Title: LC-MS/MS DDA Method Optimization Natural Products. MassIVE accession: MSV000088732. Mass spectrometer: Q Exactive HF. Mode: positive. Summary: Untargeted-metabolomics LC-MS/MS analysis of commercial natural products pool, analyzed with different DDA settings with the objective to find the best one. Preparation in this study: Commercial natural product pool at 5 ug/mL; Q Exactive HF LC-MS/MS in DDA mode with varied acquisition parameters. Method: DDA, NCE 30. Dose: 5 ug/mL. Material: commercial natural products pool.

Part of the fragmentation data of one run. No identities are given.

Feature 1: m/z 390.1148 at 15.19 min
> 91.1159 6
> 124.9914 6
> 127.1388 7
> 197.9391 6
> 230.1077 7
> 260.0240 8
> 277.2616 7
> 280.7420 16
> 283.0305 100
> 284.2934 11
> 285.0456 65
> 285.3442 16
> 287.7018 10

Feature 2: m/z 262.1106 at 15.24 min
> 73.0475 13
> 91.0579 19
> 115.0065 3
> 145.8645 3
> 220.1786 5
> 221.0845 18
> 233.8018 4
> 237.2967 3
> 238.1054 4
> 238.1298 6
> 238.2676 5
> 238.2902 5
> 239.0950 100
> 239.9279 3
> 239.9855 3
> 240.0641 7
> 240.0886 3
> 240.8890 7
> 241.8839 8
> 243.7254 5
> 251.2881 3

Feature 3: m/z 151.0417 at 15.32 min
> 53.0560 11
> 67.0299 25
> 67.0548 14
> 68.0330 24
> 69.0449 15
> 69.0579 25
> 81.0707 24
> 91.9625 17
> 95.0860 36
> 100.9356 17
> 109.0648 20
> 109.1015 28
> 110.0795 15
> 123.0807 18
> 151.0416 100

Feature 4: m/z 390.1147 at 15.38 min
> 218.0624 14
> 226.2329 4
> 267.0349 5
> 283.0305 100
> 285.0450 64
> 301.0418 7
> 303.3191 6
> 323.2443 4

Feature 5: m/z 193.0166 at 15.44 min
> 52.9608 16
> 57.0707 67
> 85.8924 17
> 96.0563 71
> 120.0563 23
> 120.9346 21
> 137.0818 50
> 147.0097 20
> 161.0822 100
> 173.0462 21

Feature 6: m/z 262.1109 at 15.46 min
> 73.0475 13
> 91.0577 23
> 221.0850 19
> 225.2022 4
> 232.0693 4
> 232.8553 6
> 233.7990 5
> 238.1088 4
> 238.1324 8
> 238.2861 5
> 239.0949 100
> 239.9066 5
> 240.0630 6
> 240.0869 5
> 240.8895 9
> 240.9151 7
> 241.8843 9
> 242.7226 8
> 243.7274 4

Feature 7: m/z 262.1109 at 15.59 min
> 73.0473 15
> 91.0577 20
> 91.9052 3
> 216.9542 4
> 218.2636 3
> 219.8762 6
> 221.0838 17
> 222.1722 3
> 225.2162 4
> 225.9637 4
> 233.7918 7
> 238.1102 8
> 238.1335 5
> 238.2725 4
> 239.0949 100
> 239.9200 7
> 240.0603 4
> 240.0832 6
> 240.8979 20
> 241.8906 7
> 242.7423 4

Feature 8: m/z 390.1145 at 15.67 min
> 60.0442 5
> 280.7176 19
> 280.7507 20
> 282.7076 18
> 282.7412 19
> 283.0302 100
> 283.7708 10
> 285.0461 71
> 285.3350 17
> 287.6903 9
> 287.7225 11

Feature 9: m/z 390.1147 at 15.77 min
> 117.9852 5
> 125.8722 6
> 274.0043 10
> 280.7150 21
> 280.7497 20
> 282.7057 20
> 282.7406 19
> 283.0305 100
> 285.0127 17
> 285.0454 74
> 287.6962 11
> 301.0422 11

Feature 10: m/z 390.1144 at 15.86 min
> 264.7770 8
> 274.7079 7
> 275.9397 9
> 280.7167 27
> 280.7535 18
> 282.7093 22
> 282.7453 17
> 283.0303 100
> 285.0455 71
> 287.7201 15
> 289.7853 10
> 306.7662 8

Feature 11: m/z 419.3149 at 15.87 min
> 57.0705 42
> 58.9171 3
> 70.9267 7
> 70.9307 4
> 70.9525 4
> 71.0861 100
> 85.1017 46
> 85.8675 7
> 86.9337 4
> 145.0978 4
> 148.1422 16
> 149.0233 76
> 149.9118 14
> 160.0590 4
> 218.0047 11
> 236.8466 4
> 247.0455 4
> 259.9216 4

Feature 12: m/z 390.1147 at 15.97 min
> 60.9109 4
> 75.0786 5
> 125.8580 5
> 139.0442 5
> 164.1751 6
> 212.0982 7
> 260.7464 7
> 280.7132 13
> 280.7486 20
> 282.7064 14
> 282.7387 15
> 283.0303 100
> 285.0458 67
> 285.3389 14
> 287.6997 10
> 287.7309 8
> 289.7646 9
